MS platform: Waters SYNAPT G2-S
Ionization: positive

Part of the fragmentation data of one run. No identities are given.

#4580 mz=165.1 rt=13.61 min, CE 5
```text
1. 51.6/31
2. 53.9/100
3. 56.7/35
4. 63.0/35
5. 66.4/43
6. 67.1/28
7. 73.8/31
8. 75.5/34
9. 81.3/71
10. 91.5/27
11. 102.1/45
12. 115.8/31
13. 117.4/78
14. 119.1/33
15. 121.1/47
16. 123.5/31
17. 124.9/51
18. 125.6/35
19. 126.1/42
20. 128.5/31
21. 134.8/90
22. 136.1/31
23. 141.7/33
24. 160.9/35
25. 160.9/37
26. 162.3/47
27. 165.1/27
28. 165.1/34
```

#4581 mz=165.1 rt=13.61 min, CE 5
```text
1. 55.9/25
2. 74.7/40
3. 93.0/23
4. 102.8/16
5. 109.1/13
6. 111.1/16
7. 113.3/100
8. 124.1/12
9. 128.1/14
10. 138.1/12
11. 144.9/13
12. 165.1/15
13. 165.1/22
14. 165.1/12
15. 165.1/16
```

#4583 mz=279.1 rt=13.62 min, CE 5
```text
1. 53.1/3
2. 66.5/5
3. 74.4/6
4. 77.3/5
5. 78.7/3
6. 94.3/4
7. 94.4/4
8. 117.2/3
9. 117.9/3
10. 119.0/3
11. 119.3/3
12. 144.2/3
13. 154.2/4
14. 173.1/3
15. 180.1/3
16. 182.0/5
17. 188.6/3
18. 197.7/4
19. 201.0/38
20. 213.7/3
21. 224.8/3
22. 239.1/3
23. 241.1/3
24. 255.2/3
25. 262.9/7
26. 263.9/3
27. 279.1/100
28. 279.2/5
```

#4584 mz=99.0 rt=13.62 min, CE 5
```text
1. 52.3/54
2. 63.1/100
3. 72.6/52
4. 87.2/83
5. 99.1/66
```

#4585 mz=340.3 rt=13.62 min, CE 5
```text
1. 134.2/22
2. 136.6/72
3. 139.6/23
4. 151.4/89
5. 156.5/49
6. 191.8/71
7. 205.7/23
8. 228.0/34
9. 265.1/43
10. 293.2/40
11. 297.9/45
12. 311.2/28
13. 318.2/71
14. 321.9/51
15. 322.3/38
16. 340.3/100
17. 340.3/40
18. 340.4/35
```

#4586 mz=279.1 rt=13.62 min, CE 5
```text
1. 97.3/3
2. 113.2/4
3. 117.3/3
4. 120.9/1
5. 123.0/2
6. 185.1/2
7. 188.3/3
8. 193.1/1
9. 201.0/27
10. 202.0/1
11. 202.1/1
12. 207.1/3
13. 226.5/2
14. 239.1/4
15. 265.3/2
16. 267.0/2
17. 279.1/1
18. 279.1/100
19. 279.2/2
20. 279.2/2
21. 279.2/3
```

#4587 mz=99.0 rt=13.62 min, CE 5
```text
1. 52.0/100
```

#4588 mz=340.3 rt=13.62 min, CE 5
```text
1. 51.0/35
2. 105.1/67
3. 108.1/20
4. 194.1/31
5. 224.3/24
6. 235.2/29
7. 236.1/24
8. 243.0/27
9. 247.1/16
10. 257.0/25
11. 297.0/16
12. 303.3/22
13. 312.2/22
14. 312.3/100
15. 337.7/24
16. 340.3/16
17. 340.3/52
```

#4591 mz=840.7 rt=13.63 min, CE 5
```text
1. 58.4/100
2. 63.2/42
3. 64.0/34
4. 64.4/33
5. 81.6/37
6. 141.7/35
7. 167.6/32
8. 172.0/36
9. 176.6/32
10. 205.8/42
11. 218.1/41
12. 219.6/41
13. 295.0/56
14. 328.8/42
15. 441.6/48
16. 492.5/73
17. 576.4/46
18. 593.2/32
19. 627.0/37
20. 675.7/33
21. 712.8/35
22. 721.4/32
23. 752.6/36
24. 760.1/78
25. 775.9/40
26. 816.0/37
27. 828.2/41
28. 840.7/53
```

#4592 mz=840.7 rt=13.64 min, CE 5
```text
1. 152.1/57
2. 166.6/64
3. 200.0/33
4. 209.5/23
5. 227.2/58
6. 231.2/19
7. 269.1/51
8. 287.4/22
9. 304.2/33
10. 455.7/33
11. 471.0/25
12. 533.0/36
13. 536.6/33
14. 538.4/37
15. 544.2/33
16. 559.6/22
17. 584.4/27
18. 623.9/26
19. 660.9/34
20. 673.4/24
21. 700.7/25
22. 751.4/19
23. 752.1/24
24. 776.1/29
25. 778.1/22
26. 798.1/36
27. 810.5/47
28. 840.7/100
```

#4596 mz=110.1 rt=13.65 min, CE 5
```text
1. 50.4/21
2. 53.3/26
3. 54.1/20
4. 61.2/27
5. 63.7/32
6. 64.4/23
7. 66.8/27
8. 70.1/41
9. 72.0/21
10. 73.7/51
11. 73.9/17
12. 74.9/47
13. 82.4/34
14. 88.5/35
15. 89.0/38
16. 93.3/49
17. 93.9/30
18. 96.0/48
19. 96.7/25
20. 99.0/17
21. 99.9/17
22. 103.6/42
23. 105.5/27
24. 108.5/64
25. 109.7/62
26. 110.1/100
```

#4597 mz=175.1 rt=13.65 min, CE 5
```text
1. 75.5/27
2. 91.7/50
3. 92.0/25
4. 96.1/21
5. 108.1/30
6. 114.4/38
7. 115.6/38
8. 150.1/31
9. 151.1/20
10. 152.8/72
11. 173.1/61
12. 175.1/63
13. 175.1/23
14. 175.1/100
```

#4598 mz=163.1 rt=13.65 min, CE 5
```text
1. 60.8/21
2. 93.0/14
3. 110.1/15
4. 122.1/15
5. 123.0/10
6. 124.1/11
7. 125.0/17
8. 145.1/13
9. 163.1/100
10. 163.1/19
11. 163.1/29
```

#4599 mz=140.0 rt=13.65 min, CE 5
```text
1. 58.5/14
2. 80.0/15
3. 84.4/12
4. 99.0/58
5. 101.0/18
6. 112.2/28
7. 124.1/23
8. 136.2/100
9. 140.1/28
10. 140.1/39
```

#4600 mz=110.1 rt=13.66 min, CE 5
```text
1. 59.0/15
2. 82.1/14
3. 94.5/40
4. 99.0/19
5. 110.1/100
```

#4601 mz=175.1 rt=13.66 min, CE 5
```text
1. 54.8/74
2. 68.0/100
3. 98.0/32
4. 108.1/43
5. 110.1/77
6. 135.1/53
7. 148.1/36
8. 175.1/83
9. 175.1/63
10. 175.1/57
11. 175.2/57
```

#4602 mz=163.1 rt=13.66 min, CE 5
```text
1. 50.8/19
2. 92.0/18
3. 110.1/16
4. 114.9/12
5. 121.1/8
6. 121.1/25
7. 123.1/24
8. 123.1/12
9. 124.1/27
10. 125.1/12
11. 133.1/11
12. 136.3/18
13. 139.1/14
14. 150.1/13
15. 162.8/12
16. 163.0/23
17. 163.1/100
```

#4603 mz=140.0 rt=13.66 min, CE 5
```text
1. 79.1/35
2. 99.0/77
3. 99.1/35
4. 101.0/44
5. 112.1/32
6. 122.1/100
7. 122.1/26
8. 125.1/40
9. 140.1/22
```

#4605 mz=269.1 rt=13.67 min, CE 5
```text
1. 50.4/5
2. 58.5/3
3. 66.0/3
4. 80.5/5
5. 83.7/5
6. 85.7/3
7. 87.6/4
8. 89.7/3
9. 122.6/5
10. 124.3/6
11. 136.8/4
12. 145.9/3
13. 158.2/5
14. 159.6/4
15. 171.6/4
16. 188.5/4
17. 192.2/3
18. 198.3/3
19. 202.1/3
20. 203.0/3
21. 213.0/9
22. 214.7/5
23. 217.6/5
24. 241.1/17
25. 242.1/5
26. 256.0/4
27. 269.1/100
28. 269.3/3
```

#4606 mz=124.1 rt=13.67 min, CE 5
```text
1. 83.1/18
2. 84.9/15
3. 86.3/19
4. 86.9/26
5. 90.3/11
6. 103.2/17
7. 108.6/11
8. 118.7/12
9. 124.1/100
```

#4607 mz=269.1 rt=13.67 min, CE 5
```text
1. 86.6/2
2. 113.1/2
3. 135.1/2
4. 147.8/2
5. 152.1/3
6. 158.2/4
7. 158.2/4
8. 159.2/3
9. 163.4/2
10. 178.1/2
11. 186.0/3
12. 188.1/4
13. 213.0/7
14. 213.0/6
15. 214.0/3
16. 214.1/2
17. 225.0/5
18. 226.1/3
19. 241.1/41
20. 242.1/6
21. 243.1/3
22. 251.1/3
23. 253.1/3
24. 269.1/100
25. 269.1/2
26. 269.2/3
```

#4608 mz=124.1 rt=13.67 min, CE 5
```text
1. 81.0/44
2. 99.5/20
3. 100.0/17
4. 124.1/100
```

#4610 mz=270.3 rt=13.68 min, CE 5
```text
1. 51.0/3
2. 53.1/5
3. 55.3/5
4. 58.4/3
5. 59.1/5
6. 60.0/3
7. 87.3/3
8. 97.7/3
9. 99.2/4
10. 107.2/4
11. 121.6/4
12. 139.7/4
13. 140.7/3
14. 161.4/3
15. 176.4/9
16. 180.2/5
17. 187.9/4
18. 194.5/3
19. 199.7/3
20. 215.0/3
21. 217.5/3
22. 231.9/3
23. 239.4/3
24. 241.1/5
25. 270.1/4
26. 270.1/14
27. 270.2/3
28. 270.3/100
```

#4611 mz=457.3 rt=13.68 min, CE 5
```text
1. 77.1/31
2. 102.9/62
3. 115.1/40
4. 149.3/44
5. 207.0/31
6. 214.6/42
7. 218.4/38
8. 222.0/33
9. 224.0/67
10. 224.6/29
11. 240.4/40
12. 256.2/38
13. 262.5/40
14. 263.1/29
15. 282.3/31
16. 286.5/44
17. 383.3/48
18. 394.7/48
19. 403.8/38
20. 420.0/40
21. 425.3/100
22. 430.2/40
23. 442.2/31
24. 442.3/44
25. 443.2/40
26. 457.3/96
27. 457.3/35
```

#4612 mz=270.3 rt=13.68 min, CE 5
```text
1. 158.2/4
2. 171.1/2
3. 173.1/2
4. 175.1/3
5. 185.0/3
6. 185.0/2
7. 188.1/2
8. 204.6/3
9. 213.0/7
10. 215.1/2
11. 216.0/3
12. 225.4/2
13. 238.0/3
14. 240.2/2
15. 241.1/3
16. 242.1/2
17. 243.1/2
18. 258.9/2
19. 263.6/2
20. 270.1/18
21. 270.1/2
22. 270.3/100
23. 270.5/2
```

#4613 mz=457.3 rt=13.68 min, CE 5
```text
1. 103.6/94
2. 156.9/62
3. 171.9/81
4. 178.3/47
5. 184.7/100
6. 194.1/78
7. 253.5/66
8. 333.6/78
9. 368.9/62
10. 395.7/75
11. 408.1/50
12. 429.1/59
13. 431.3/47
14. 452.8/47
15. 457.2/72
16. 457.3/66
17. 457.3/72
18. 457.3/47
```

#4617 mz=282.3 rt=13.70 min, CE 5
```text
1. 52.9/18
2. 54.7/18
3. 55.9/21
4. 62.2/24
5. 72.1/22
6. 85.1/20
7. 90.4/18
8. 104.3/19
9. 106.2/23
10. 110.1/23
11. 120.9/20
12. 122.1/19
13. 127.1/18
14. 135.8/18
15. 142.1/33
16. 148.7/26
17. 151.9/18
18. 169.3/18
19. 172.2/32
20. 185.6/26
21. 187.9/44
22. 195.7/40
23. 235.2/41
24. 250.5/20
25. 257.3/47
26. 257.4/28
27. 265.1/30
28. 282.3/100
```

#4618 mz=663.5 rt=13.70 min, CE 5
```text
1. 88.1/75
2. 116.5/19
3. 117.1/19
4. 187.3/31
5. 227.2/77
6. 291.4/41
7. 326.1/40
8. 329.1/26
9. 352.0/31
10. 371.6/27
11. 383.1/41
12. 431.7/19
13. 477.1/64
14. 487.9/21
15. 495.6/26
16. 514.1/35
17. 516.5/19
18. 531.2/38
19. 536.3/26
20. 562.6/29
21. 585.7/21
22. 641.8/31
23. 663.4/36
24. 663.4/28
25. 663.5/100
26. 663.5/61
27. 663.5/21
28. 663.6/29
```

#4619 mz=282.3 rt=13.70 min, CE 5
```text
1. 61.4/38
2. 137.1/54
3. 147.1/49
4. 172.9/44
5. 175.8/67
6. 181.1/36
7. 202.1/49
8. 223.6/41
9. 227.2/46
10. 257.1/100
11. 282.1/56
12. 282.3/72
```

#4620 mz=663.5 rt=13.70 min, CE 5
```text
1. 91.9/20
2. 100.8/14
3. 167.8/15
4. 227.2/19
5. 228.2/19
6. 270.6/20
7. 295.2/21
8. 311.3/25
9. 346.4/19
10. 404.8/15
11. 407.4/15
12. 409.9/21
13. 415.2/16
14. 429.7/17
15. 483.2/14
16. 505.6/13
17. 531.0/14
18. 535.2/22
19. 551.3/36
20. 583.4/26
21. 595.7/16
22. 615.4/29
23. 657.9/17
24. 663.5/100
25. 663.5/46
26. 663.5/43
27. 663.8/17
```
